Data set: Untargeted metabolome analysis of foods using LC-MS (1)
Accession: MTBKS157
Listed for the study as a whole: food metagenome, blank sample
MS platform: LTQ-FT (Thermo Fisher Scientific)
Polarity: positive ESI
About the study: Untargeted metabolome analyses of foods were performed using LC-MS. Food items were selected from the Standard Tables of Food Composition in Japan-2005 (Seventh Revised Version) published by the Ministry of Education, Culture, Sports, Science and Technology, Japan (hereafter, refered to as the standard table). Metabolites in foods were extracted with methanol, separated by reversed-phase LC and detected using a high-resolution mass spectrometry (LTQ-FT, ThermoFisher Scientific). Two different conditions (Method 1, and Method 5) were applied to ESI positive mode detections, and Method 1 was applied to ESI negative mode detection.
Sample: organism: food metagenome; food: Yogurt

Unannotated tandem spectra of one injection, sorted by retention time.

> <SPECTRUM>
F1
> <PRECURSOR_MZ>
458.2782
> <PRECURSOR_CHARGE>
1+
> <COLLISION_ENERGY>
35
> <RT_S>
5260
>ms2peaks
439.694 <1000>,
440.329 <635>,
422.386 <624>,
164.803 <316>,
333.271 <291>,
409.201 <273>,
391.474 <269>,
441.254 <231>,
373.825 <231>,
136.917 <207>,
291.272 <181>,
394.874 <174>,
215.262 <166>,
427.378 <166>,
151.080 <164>,
423.462 <152>,
374.895 <130>,
367.236 <88>,
365.121 <88>,
359.127 <87>,
438.245 <59>
//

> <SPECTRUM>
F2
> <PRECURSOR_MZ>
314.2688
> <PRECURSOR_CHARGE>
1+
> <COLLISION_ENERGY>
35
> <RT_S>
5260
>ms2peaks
297.219 <1000>,
296.217 <217>,
283.332 <111>,
280.217 <38>
//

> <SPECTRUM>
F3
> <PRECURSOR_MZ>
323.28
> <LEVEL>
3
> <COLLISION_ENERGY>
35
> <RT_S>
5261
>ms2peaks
305.398 <1000>,
183.136 <608>,
168.922 <423>,
245.179 <419>,
247.449 <409>,
196.989 <299>,
265.348 <219>,
151.137 <131>,
302.994 <124>,
157.124 <101>,
155.064 <95>,
287.327 <89>,
211.271 <85>,
253.192 <79>,
243.380 <73>,
91.093 <69>,
220.845 <67>,
136.825 <62>,
119.149 <61>,
161.203 <58>,
167.172 <55>,
295.273 <52>,
239.310 <52>,
116.966 <52>,
133.086 <52>,
235.351 <51>,
233.356 <48>,
257.378 <44>,
93.034 <41>,
95.139 <41>,
251.193 <40>,
139.152 <30>,
165.036 <29>,
185.209 <27>,
225.056 <25>,
249.086 <24>
//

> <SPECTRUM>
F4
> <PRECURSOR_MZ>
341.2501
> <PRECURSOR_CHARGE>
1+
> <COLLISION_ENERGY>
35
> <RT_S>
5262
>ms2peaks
323.364 <1000>,
247.259 <76>,
299.236 <50>,
134.954 <40>,
305.265 <31>,
156.963 <25>,
259.053 <24>,
120.999 <21>,
149.013 <20>
//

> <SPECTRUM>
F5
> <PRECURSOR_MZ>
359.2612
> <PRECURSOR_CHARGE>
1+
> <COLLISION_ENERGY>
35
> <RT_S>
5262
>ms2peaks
341.248 <1000>,
251.251 <306>,
187.001 <35>,
247.281 <30>,
253.295 <23>,
327.006 <23>,
205.025 <20>
//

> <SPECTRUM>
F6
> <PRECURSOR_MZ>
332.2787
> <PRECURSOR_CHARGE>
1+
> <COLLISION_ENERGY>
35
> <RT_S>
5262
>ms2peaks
314.854 <1000>,
283.144 <946>,
313.952 <944>,
269.310 <644>,
279.243 <636>,
193.247 <524>,
155.149 <407>,
301.022 <374>,
159.094 <371>,
184.927 <361>,
248.117 <272>,
98.994 <271>,
216.259 <250>,
215.242 <223>,
236.991 <216>,
254.980 <210>,
297.057 <166>,
329.076 <159>,
117.138 <156>,
113.135 <153>,
201.068 <140>,
213.172 <105>,
286.270 <102>,
137.052 <96>,
290.808 <89>,
304.371 <83>,
243.304 <71>,
125.830 <58>,
152.869 <58>
//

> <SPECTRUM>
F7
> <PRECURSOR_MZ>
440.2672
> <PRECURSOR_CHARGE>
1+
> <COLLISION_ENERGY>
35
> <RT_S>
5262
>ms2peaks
422.304 <1000>,
423.338 <610>,
421.675 <603>,
397.302 <325>,
214.878 <298>,
281.077 <297>,
353.290 <296>,
377.223 <232>,
175.215 <188>,
277.203 <167>,
409.442 <160>,
243.102 <149>,
335.372 <136>,
339.723 <126>,
404.945 <116>,
203.084 <105>,
411.656 <104>,
187.197 <97>,
309.240 <95>,
386.785 <95>,
387.405 <94>,
130.992 <94>,
399.152 <91>,
231.131 <90>,
256.786 <87>,
389.294 <87>,
233.062 <82>,
391.263 <81>,
373.703 <74>,
148.923 <72>,
154.864 <71>,
378.807 <69>,
380.334 <69>,
181.211 <68>,
195.125 <66>,
178.982 <64>
//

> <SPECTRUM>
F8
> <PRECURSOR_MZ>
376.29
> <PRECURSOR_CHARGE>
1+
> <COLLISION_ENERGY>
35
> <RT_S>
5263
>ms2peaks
341.300 <1000>,
358.920 <751>,
327.244 <240>,
345.121 <82>,
225.228 <79>,
334.901 <59>,
310.911 <52>,
319.225 <45>,
359.653 <33>,
231.242 <31>,
330.774 <31>,
243.078 <28>,
178.927 <27>,
119.135 <27>,
184.021 <24>,
234.262 <22>,
251.230 <21>
//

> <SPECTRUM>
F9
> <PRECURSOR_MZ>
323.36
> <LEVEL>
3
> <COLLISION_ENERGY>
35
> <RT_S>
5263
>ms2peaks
305.272 <1000>,
169.109 <302>,
197.140 <272>,
183.242 <241>,
295.241 <238>,
307.321 <183>,
245.371 <160>,
193.046 <120>,
191.090 <84>,
247.222 <79>,
229.305 <70>,
225.066 <69>,
121.157 <68>,
158.914 <62>,
180.981 <57>,
150.973 <57>,
131.222 <50>,
142.869 <48>,
217.364 <44>,
111.045 <40>,
155.151 <36>,
256.240 <33>,
179.269 <32>,
107.145 <24>,
149.332 <24>,
235.001 <22>
//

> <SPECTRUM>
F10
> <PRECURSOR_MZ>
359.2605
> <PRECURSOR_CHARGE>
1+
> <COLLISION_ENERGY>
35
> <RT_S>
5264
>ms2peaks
341.279 <1000>,
251.243 <333>,
265.274 <132>,
233.180 <34>,
315.200 <30>,
187.118 <22>
//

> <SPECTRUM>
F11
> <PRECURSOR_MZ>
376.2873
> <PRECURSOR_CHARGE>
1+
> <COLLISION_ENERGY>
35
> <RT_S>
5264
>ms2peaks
341.266 <1000>,
358.787 <691>,
326.958 <262>,
209.069 <115>,
367.295 <113>,
352.888 <84>,
197.056 <82>,
345.132 <72>,
285.032 <65>,
161.009 <63>,
293.073 <62>,
359.886 <40>,
309.204 <39>,
349.389 <38>,
281.120 <28>,
198.859 <27>,
299.057 <26>,
313.391 <23>,
335.079 <22>,
356.041 <22>,
355.361 <21>
//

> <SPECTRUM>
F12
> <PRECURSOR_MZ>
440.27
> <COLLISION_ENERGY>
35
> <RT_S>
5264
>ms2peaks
422.423 <1000>,
423.420 <767>,
397.355 <373>,
408.263 <333>,
421.697 <329>,
207.163 <267>,
368.947 <251>,
220.018 <229>,
411.489 <204>,
281.113 <196>,
289.327 <157>,
394.326 <144>,
167.141 <120>,
242.107 <120>,
328.176 <116>,
270.067 <112>,
345.195 <96>,
266.849 <91>,
146.911 <87>,
386.231 <83>,
133.125 <82>,
387.873 <74>,
400.474 <72>,
372.110 <68>,
380.303 <67>,
399.217 <53>,
187.198 <39>
//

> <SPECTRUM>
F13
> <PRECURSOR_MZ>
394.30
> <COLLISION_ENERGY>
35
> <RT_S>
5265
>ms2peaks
268.285 <1000>,
358.370 <600>,
132.855 <549>,
367.335 <228>,
227.164 <175>,
323.759 <129>
//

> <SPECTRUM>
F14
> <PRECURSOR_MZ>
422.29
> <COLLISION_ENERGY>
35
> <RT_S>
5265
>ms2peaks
404.074 <1000>,
355.329 <600>,
405.083 <590>,
337.038 <554>,
387.000 <549>,
373.094 <522>,
311.214 <448>,
357.328 <444>,
264.982 <381>,
225.086 <337>,
369.455 <320>,
353.037 <298>,
314.965 <281>,
275.299 <250>,
279.098 <245>,
381.342 <239>,
217.096 <192>,
301.315 <185>,
142.892 <177>,
261.253 <163>,
295.010 <162>,
358.359 <153>,
329.395 <151>,
197.011 <132>,
174.839 <131>,
161.067 <131>,
323.358 <113>,
191.078 <109>,
223.159 <96>,
351.236 <90>,
266.224 <90>,
130.971 <88>,
147.111 <78>,
254.824 <71>,
367.998 <61>,
250.972 <61>
//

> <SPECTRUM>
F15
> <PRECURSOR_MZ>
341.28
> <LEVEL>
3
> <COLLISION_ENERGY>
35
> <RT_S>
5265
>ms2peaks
323.271 <1000>,
251.412 <582>,
233.245 <314>,
247.183 <226>,
120.985 <183>,
172.998 <182>,
177.083 <182>,
158.794 <169>,
331.826 <164>,
187.176 <130>,
175.160 <130>,
198.861 <104>,
135.035 <91>,
305.240 <81>,
257.253 <61>,
259.692 <48>,
307.102 <46>,
149.291 <43>,
165.253 <42>,
122.982 <41>,
235.310 <28>,
161.162 <24>
//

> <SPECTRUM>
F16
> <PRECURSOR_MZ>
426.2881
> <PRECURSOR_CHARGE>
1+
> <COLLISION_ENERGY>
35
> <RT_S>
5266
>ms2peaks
407.711 <1000>,
408.348 <564>,
409.185 <354>,
390.297 <277>,
390.965 <149>,
368.101 <137>,
380.157 <107>,
269.933 <106>,
259.972 <104>,
332.173 <95>,
324.033 <74>,
339.297 <74>,
373.212 <73>,
356.276 <72>,
173.003 <70>,
367.381 <67>,
232.158 <65>,
237.781 <63>,
348.378 <61>,
311.100 <61>,
417.413 <60>,
334.183 <59>,
359.358 <59>,
266.232 <57>,
366.285 <57>,
386.053 <56>,
379.376 <54>,
317.246 <52>,
223.186 <50>,
171.021 <48>,
212.092 <48>,
281.212 <47>,
247.076 <47>,
273.344 <43>,
385.119 <41>,
284.185 <41>
//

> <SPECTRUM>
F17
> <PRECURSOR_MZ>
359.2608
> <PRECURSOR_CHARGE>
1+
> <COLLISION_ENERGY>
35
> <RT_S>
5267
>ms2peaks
341.384 <1000>,
251.244 <271>,
265.121 <133>,
247.271 <92>,
340.689 <87>,
315.089 <36>,
327.789 <34>,
187.104 <25>,
134.985 <21>
//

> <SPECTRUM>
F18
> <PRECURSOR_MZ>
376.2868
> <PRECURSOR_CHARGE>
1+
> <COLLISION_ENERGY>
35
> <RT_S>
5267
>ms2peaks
341.301 <1000>,
359.076 <339>,
358.247 <240>,
345.112 <202>,
327.212 <113>,
255.153 <75>,
338.400 <52>,
331.184 <52>,
307.167 <51>,
301.091 <49>,
308.914 <46>,
342.170 <39>,
202.789 <35>,
315.016 <33>,
138.823 <27>,
289.102 <27>,
251.314 <23>,
266.062 <21>,
286.287 <21>
//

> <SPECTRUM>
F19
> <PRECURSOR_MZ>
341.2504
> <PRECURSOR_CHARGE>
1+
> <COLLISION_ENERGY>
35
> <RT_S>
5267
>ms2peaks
325.359 <1000>,
301.137 <102>,
215.123 <95>,
212.935 <63>,
163.065 <58>,
174.958 <44>,
294.183 <32>,
196.972 <29>
//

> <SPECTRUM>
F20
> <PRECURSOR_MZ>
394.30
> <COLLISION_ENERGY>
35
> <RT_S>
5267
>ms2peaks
376.232 <1000>,
377.408 <928>,
309.283 <433>,
281.307 <417>,
391.687 <361>,
366.314 <342>,
358.277 <286>,
345.198 <261>,
359.104 <176>
//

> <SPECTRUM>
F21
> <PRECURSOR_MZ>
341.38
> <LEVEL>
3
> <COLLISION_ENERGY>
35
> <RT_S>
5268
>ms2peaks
323.229 <1000>,
120.921 <282>,
233.180 <257>,
173.064 <239>,
247.297 <239>,
243.390 <153>,
251.409 <147>,
159.065 <144>,
119.075 <132>,
186.900 <89>,
257.040 <87>,
215.086 <80>,
196.889 <78>,
160.917 <77>,
203.037 <71>,
245.262 <65>,
136.846 <64>,
149.324 <63>,
108.966 <62>,
235.144 <56>,
107.093 <56>,
271.303 <45>,
117.153 <43>,
240.871 <40>,
171.234 <38>,
154.999 <36>,
135.167 <34>,
253.341 <27>,
201.246 <25>,
285.292 <25>
//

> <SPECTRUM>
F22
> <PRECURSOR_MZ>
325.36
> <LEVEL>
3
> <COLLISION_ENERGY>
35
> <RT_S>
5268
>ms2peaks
307.356 <1000>,
247.242 <236>,
223.067 <114>,
164.852 <66>,
117.097 <65>,
265.206 <63>,
167.392 <60>,
297.160 <45>,
166.751 <44>,
160.930 <42>,
305.219 <42>,
249.278 <37>,
107.073 <29>,
182.952 <27>,
170.993 <27>,
289.434 <25>,
154.991 <24>,
184.995 <22>,
170.075 <22>,
126.988 <22>,
169.041 <22>,
130.992 <21>,
109.267 <20>
//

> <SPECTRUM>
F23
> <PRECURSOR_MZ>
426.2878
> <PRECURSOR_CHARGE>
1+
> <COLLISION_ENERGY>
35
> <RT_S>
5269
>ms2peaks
407.941 <1000>,
281.201 <231>,
262.799 <216>,
391.173 <161>,
367.955 <144>,
372.393 <142>,
277.168 <105>,
183.160 <64>,
375.006 <62>,
270.040 <54>,
385.275 <38>,
252.265 <38>,
314.244 <36>,
370.104 <33>,
258.220 <31>,
327.842 <29>,
294.136 <29>,
229.222 <29>,
390.356 <26>,
211.002 <25>,
405.009 <24>
//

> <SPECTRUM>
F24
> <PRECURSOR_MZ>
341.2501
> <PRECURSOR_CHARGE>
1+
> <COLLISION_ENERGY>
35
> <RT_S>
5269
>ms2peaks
325.270 <1000>,
307.263 <75>,
136.918 <39>,
301.295 <27>,
247.146 <26>,
215.084 <25>
//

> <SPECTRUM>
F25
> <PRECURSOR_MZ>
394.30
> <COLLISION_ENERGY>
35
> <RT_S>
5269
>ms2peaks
345.359 <1000>,
376.234 <877>,
377.162 <797>,
370.731 <689>,
334.942 <649>,
327.241 <562>,
266.245 <436>,
236.955 <423>,
123.067 <417>,
246.794 <365>,
349.043 <356>,
385.371 <347>,
167.812 <312>,
145.111 <305>,
185.226 <271>,
129.058 <257>,
243.188 <238>,
294.863 <171>,
331.059 <156>,
344.057 <129>,
227.074 <128>,
205.139 <120>,
383.750 <119>,
291.152 <102>,
363.219 <102>,
233.018 <87>,
341.354 <86>,
199.200 <69>,
322.236 <69>
//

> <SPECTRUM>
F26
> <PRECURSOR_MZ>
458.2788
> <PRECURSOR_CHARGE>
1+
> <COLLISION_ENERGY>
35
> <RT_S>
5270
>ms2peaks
390.902 <1000>,
295.214 <559>,
409.292 <257>,
284.175 <250>,
283.119 <245>,
415.462 <95>
//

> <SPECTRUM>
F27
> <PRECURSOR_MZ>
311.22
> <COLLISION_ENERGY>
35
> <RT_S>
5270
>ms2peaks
293.244 <1000>,
275.284 <120>,
253.203 <98>,
283.303 <61>,
265.032 <43>,
235.135 <42>,
269.251 <38>,
169.048 <33>,
211.250 <31>,
227.217 <26>
//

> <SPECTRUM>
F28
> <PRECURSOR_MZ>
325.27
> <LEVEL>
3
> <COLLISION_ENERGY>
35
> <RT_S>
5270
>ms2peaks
307.322 <1000>,
247.293 <261>,
185.135 <167>,
225.279 <91>,
289.415 <87>,
94.906 <78>,
279.423 <72>,
143.022 <69>,
135.151 <58>,
197.076 <56>,
269.433 <53>,
207.192 <47>,
195.210 <46>,
264.133 <45>,
283.199 <45>,
163.137 <43>,
136.755 <39>,
171.174 <37>,
267.188 <35>,
156.896 <35>,
172.980 <35>,
255.116 <33>,
242.940 <31>,
147.110 <30>,
191.354 <28>,
158.162 <27>,
165.286 <27>,
183.094 <25>,
130.971 <25>,
198.769 <23>,
116.626 <23>,
187.200 <21>
//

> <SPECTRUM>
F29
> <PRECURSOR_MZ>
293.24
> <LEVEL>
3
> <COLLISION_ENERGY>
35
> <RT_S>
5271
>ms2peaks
275.116 <1000>,
183.088 <271>,
235.228 <270>,
207.412 <170>,
163.210 <154>,
197.148 <147>,
265.495 <143>,
169.109 <131>,
251.149 <130>,
203.229 <128>,
209.094 <115>,
245.987 <89>,
172.992 <74>,
233.142 <73>,
179.216 <73>,
107.085 <73>,
221.122 <64>,
249.138 <55>,
201.403 <47>,
123.061 <38>,
155.156 <34>,
95.120 <30>,
193.136 <25>,
243.209 <23>,
140.988 <21>,
247.257 <21>
//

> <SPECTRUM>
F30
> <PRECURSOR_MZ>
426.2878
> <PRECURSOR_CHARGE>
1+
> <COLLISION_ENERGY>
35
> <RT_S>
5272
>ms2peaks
408.068 <1000>,
409.190 <306>,
377.268 <276>,
390.235 <189>,
391.148 <170>,
281.339 <147>,
222.006 <127>,
161.113 <109>,
167.105 <105>,
366.359 <100>,
320.180 <76>,
388.981 <73>,
385.274 <71>,
411.342 <70>,
355.099 <62>,
300.306 <57>,
233.871 <40>,
288.885 <31>,
284.795 <29>,
372.883 <23>,
233.213 <23>
//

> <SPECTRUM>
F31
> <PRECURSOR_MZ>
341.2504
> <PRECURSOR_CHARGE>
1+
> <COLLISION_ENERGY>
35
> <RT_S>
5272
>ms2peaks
325.188 <1000>,
307.342 <57>,
229.284 <23>,
195.048 <20>
//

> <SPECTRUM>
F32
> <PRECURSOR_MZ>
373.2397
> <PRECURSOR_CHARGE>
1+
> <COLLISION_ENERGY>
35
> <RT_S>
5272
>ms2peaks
355.319 <1000>,
279.114 <139>,
165.047 <112>,
219.126 <78>,
198.844 <73>,
337.320 <56>,
187.062 <53>,
243.161 <51>,
265.253 <48>,
311.367 <45>,
295.246 <42>,
325.261 <38>,
229.284 <37>,
176.068 <34>,
195.096 <34>,
341.097 <32>,
171.045 <32>,
185.060 <28>,
299.302 <23>,
235.265 <23>,
181.118 <22>
//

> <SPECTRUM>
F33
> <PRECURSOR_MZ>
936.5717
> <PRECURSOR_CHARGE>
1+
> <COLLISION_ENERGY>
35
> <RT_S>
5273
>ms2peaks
919.342 <1000>,
680.855 <85>,
295.204 <58>,
373.001 <58>,
875.403 <57>,
882.757 <50>,
920.058 <46>,
814.923 <45>,
748.624 <38>,
610.937 <36>,
876.062 <34>,
831.050 <34>,
441.371 <33>,
593.172 <27>,
826.840 <26>,
899.935 <21>,
417.059 <21>
//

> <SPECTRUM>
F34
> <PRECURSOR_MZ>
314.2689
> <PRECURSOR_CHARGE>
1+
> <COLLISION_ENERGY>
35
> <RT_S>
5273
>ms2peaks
297.118 <1000>,
296.047 <420>,
279.281 <85>,
283.301 <68>,
272.699 <61>,
268.335 <50>,
305.327 <26>
//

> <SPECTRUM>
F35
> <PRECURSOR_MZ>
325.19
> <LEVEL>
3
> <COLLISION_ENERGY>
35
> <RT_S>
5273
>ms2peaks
307.285 <1000>,
247.186 <377>,
107.270 <363>,
171.171 <322>,
159.097 <190>,
143.194 <172>,
185.179 <145>,
243.368 <145>,
228.859 <99>,
192.964 <95>,
116.988 <83>,
167.066 <80>,
241.303 <73>,
199.029 <63>,
227.102 <60>,
269.296 <56>,
168.934 <50>,
183.189 <47>,
137.028 <46>,
220.301 <46>,
157.277 <40>,
98.888 <30>,
224.874 <27>
//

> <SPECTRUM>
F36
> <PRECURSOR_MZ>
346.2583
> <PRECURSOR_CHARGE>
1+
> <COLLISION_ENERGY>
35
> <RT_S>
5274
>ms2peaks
328.295 <1000>,
329.295 <463>,
251.271 <305>,
279.333 <301>,
310.102 <237>,
293.159 <209>,
227.113 <200>,
194.968 <170>,
253.218 <140>,
235.085 <126>,
162.954 <126>,
205.047 <112>,
261.207 <111>,
314.961 <101>,
299.720 <79>,
296.863 <79>,
183.136 <77>,
239.253 <76>,
148.951 <72>,
147.117 <67>,
176.929 <67>,
212.240 <59>,
137.173 <56>,
206.902 <56>,
255.068 <48>,
327.276 <46>,
208.858 <39>,
154.811 <30>,
241.108 <27>,
150.989 <27>,
109.133 <25>
//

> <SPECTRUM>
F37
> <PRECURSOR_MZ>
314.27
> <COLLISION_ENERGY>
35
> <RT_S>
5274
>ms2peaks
297.241 <1000>,
296.078 <122>,
283.099 <41>,
223.197 <41>,
286.049 <40>,
201.072 <38>
//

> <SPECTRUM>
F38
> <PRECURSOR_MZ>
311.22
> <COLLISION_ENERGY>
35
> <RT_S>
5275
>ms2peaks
293.099 <1000>,
275.178 <161>,
253.054 <131>,
251.199 <45>,
211.009 <42>,
241.225 <40>,
225.261 <38>,
293.718 <37>,
163.061 <31>,
270.176 <29>,
223.115 <29>,
185.040 <28>,
239.258 <25>,
290.845 <21>
//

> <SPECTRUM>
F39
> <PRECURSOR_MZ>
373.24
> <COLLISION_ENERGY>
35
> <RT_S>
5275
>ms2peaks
355.212 <1000>,
169.175 <202>,
356.191 <129>,
339.792 <128>,
116.999 <127>,
324.258 <104>,
302.982 <79>,
317.350 <70>,
364.362 <60>,
277.078 <55>,
109.129 <42>,
274.199 <40>,
172.836 <38>,
148.974 <38>,
186.977 <36>,
328.326 <22>
//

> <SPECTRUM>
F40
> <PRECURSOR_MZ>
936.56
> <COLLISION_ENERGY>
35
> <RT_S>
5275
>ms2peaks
919.502 <1000>,
313.152 <589>,
440.873 <301>,
502.166 <237>,
724.407 <197>,
417.413 <176>,
401.173 <94>,
637.339 <74>
//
